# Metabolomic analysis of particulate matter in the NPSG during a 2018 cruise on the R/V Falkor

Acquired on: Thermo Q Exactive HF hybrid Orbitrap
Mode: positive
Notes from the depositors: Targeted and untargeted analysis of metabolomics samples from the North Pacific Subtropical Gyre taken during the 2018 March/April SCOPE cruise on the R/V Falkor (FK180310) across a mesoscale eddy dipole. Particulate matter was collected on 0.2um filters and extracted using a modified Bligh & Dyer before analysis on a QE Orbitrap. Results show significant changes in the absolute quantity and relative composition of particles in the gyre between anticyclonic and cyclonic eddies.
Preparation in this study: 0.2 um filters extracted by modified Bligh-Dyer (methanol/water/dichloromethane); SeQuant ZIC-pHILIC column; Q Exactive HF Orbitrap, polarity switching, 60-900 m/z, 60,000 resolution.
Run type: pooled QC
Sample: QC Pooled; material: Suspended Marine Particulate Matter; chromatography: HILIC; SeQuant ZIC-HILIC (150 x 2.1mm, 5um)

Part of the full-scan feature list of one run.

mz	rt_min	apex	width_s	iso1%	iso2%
626.293	21.14	1.1e5	8	-	-
91.543	21.14	1.0e5	14	-	-
294.913	21.14	1.0e5	13	-	-
544.829	21.15	2.1e5	36	-	-
837.727	21.15	1.7e5	7	-	-
97.076	21.15	8.8e4	9	-	-
877.747	21.17	2.4e5	16	-	-
506.874	21.17	2.1e5	12	-	-
677.776	21.17	1.5e5	11	-	-
753.748	21.17	1.3e5	8	-	-
549.367	21.17	9.7e4	6	-	-
478.342	21.17	9.3e4	6	-	-
455.846	21.18	1.9e5	45	-	-
790.822	21.18	1.8e5	12	-	-
652.758	21.18	1.7e5	31	-	-
275.940	21.18	1.7e5	38	-	-
233.992	21.18	1.3e5	22	-	-
103.051	21.18	1.3e5	10	-	-
591.858	21.20	1.8e5	18	-	-
160.965	21.20	1.6e5	19	-	-
421.871	21.20	1.5e5	10	-	-
622.859	21.20	1.4e5	9	-	-
743.754	21.20	1.4e5	11	-	-
889.743	21.20	1.2e5	4	-	-
666.820	21.21	1.9e5	9	-	-
784.744	21.24	1.9e5	8	-	-
792.793	21.24	1.4e5	23	-	-
780.837	21.24	1.3e5	31	-	-
561.807	21.25	2.2e5	5	-	-
876.277	21.25	2.0e5	23	-	-
253.105	21.25	1.8e5	35	-	-
248.931	21.25	1.7e5	33	-	-
235.849	21.25	1.5e5	27	-	-
360.923	21.25	1.2e5	28	-	-
128.876	21.27	1.5e5	15	-	-
227.335	21.28	2.2e5	22	-	-
731.763	21.28	2.1e5	24	-	-
761.294	21.28	1.8e5	12	-	-
586.786	21.28	1.8e5	43	-	-
111.040	21.30	2.2e5	12	-	-
237.110	21.31	1.4e5	26	-	-
510.852	21.33	2.3e5	16	-	-
846.747	21.33	2.2e5	23	-	-
660.780	21.33	1.7e5	12	-	-
227.331	21.34	2.1e5	44	-	-
805.758	21.34	2.0e5	17	-	-
863.815	21.34	2.0e5	15	-	-
802.819	21.34	2.0e5	35	-	-
595.302	21.34	1.7e5	15	-	-
514.834	21.34	1.6e5	20	-	-
273.738	21.34	1.3e5	10	-	-
637.783	21.34	1.3e5	7	-	-
334.898	21.34	1.2e5	8	-	-
506.874	21.36	2.4e5	4	-	-
845.771	21.36	2.2e5	7	-	-
315.907	21.36	1.4e5	43	-	-
425.854	21.36	1.3e5	10	-	-
110.072	21.36	1.1e5	5	-	-
832.313	21.37	2.4e5	26	87	-
560.358	21.37	2.3e5	20	-	-
571.348	21.37	2.2e5	25	-	-
520.339	21.37	2.1e5	12	-	-
795.739	21.37	1.5e5	10	-	-
475.874	21.37	1.3e5	5	-	-
640.834	21.39	1.6e5	5	-	-
704.807	21.39	1.5e5	14	-	-
761.795	21.40	2.4e5	25	-	-
544.829	21.40	2.2e5	7	-	-
856.267	21.40	2.1e5	5	-	-
586.821	21.40	1.8e5	9	-	-
857.738	21.40	1.8e5	21	-	-
646.311	21.40	1.6e5	20	-	-
142.967	21.40	1.4e5	19	-	-
803.284	21.42	2.3e5	8	-	-
895.784	21.42	2.2e5	38	-	-
808.798	21.42	2.1e5	11	-	-
753.747	21.42	2.1e5	10	-	-
357.908	21.42	2.1e5	16	-	-
613.840	21.42	2.1e5	8	-	-
719.304	21.42	2.0e5	4	-	-
874.304	21.42	2.0e5	25	-	-
784.745	21.42	2.0e5	8	-	-
211.952	21.42	1.8e5	11	-	-
788.788	21.42	1.8e5	8	-	-
103.051	21.42	1.7e5	11	-	-
64.987	21.42	1.7e5	22	-	-
715.797	21.42	1.4e5	6	-	-
360.923	21.42	1.4e5	5	-	-
593.807	21.43	2.1e5	38	-	-
604.319	21.43	1.9e5	31	-	-
209.942	21.43	1.5e5	18	-	-
551.338	21.43	1.3e5	6	-	-
777.798	21.45	2.0e5	13	-	-
682.826	21.45	1.7e5	11	-	-
773.756	21.46	2.4e5	7	-	-
819.788	21.46	2.3e5	11	-	-
128.845	21.46	2.3e5	26	-	-
396.875	21.46	2.2e5	12	-	-
648.821	21.46	2.1e5	9	-	-
710.820	21.46	1.7e5	6	-	-
562.329	21.46	1.7e5	11	-	-
721.778	21.46	1.7e5	23	-	-
127.970	21.46	1.5e5	15	-	-
626.800	21.46	1.4e5	6	-	-
630.782	21.46	1.4e5	10	-	-
359.922	21.48	2.3e5	35	-	-
724.816	21.48	2.3e5	12	-	-
236.072	21.48	2.2e5	23	-	-
693.815	21.48	2.2e5	14	-	-
447.348	21.48	1.7e5	13	-	-
268.901	21.48	1.5e5	6	-	-
861.780	21.49	2.4e5	4	-	-
591.858	21.49	2.4e5	4	-	-
129.062	21.49	2.4e5	18	-	-
731.762	21.49	2.1e5	5	-	-
251.944	21.49	1.8e5	16	-	-
624.830	21.49	1.8e5	11	-	-
116.071	21.52	1.1e5	5	-	-
231.116	21.54	1.5e5	8	-	-
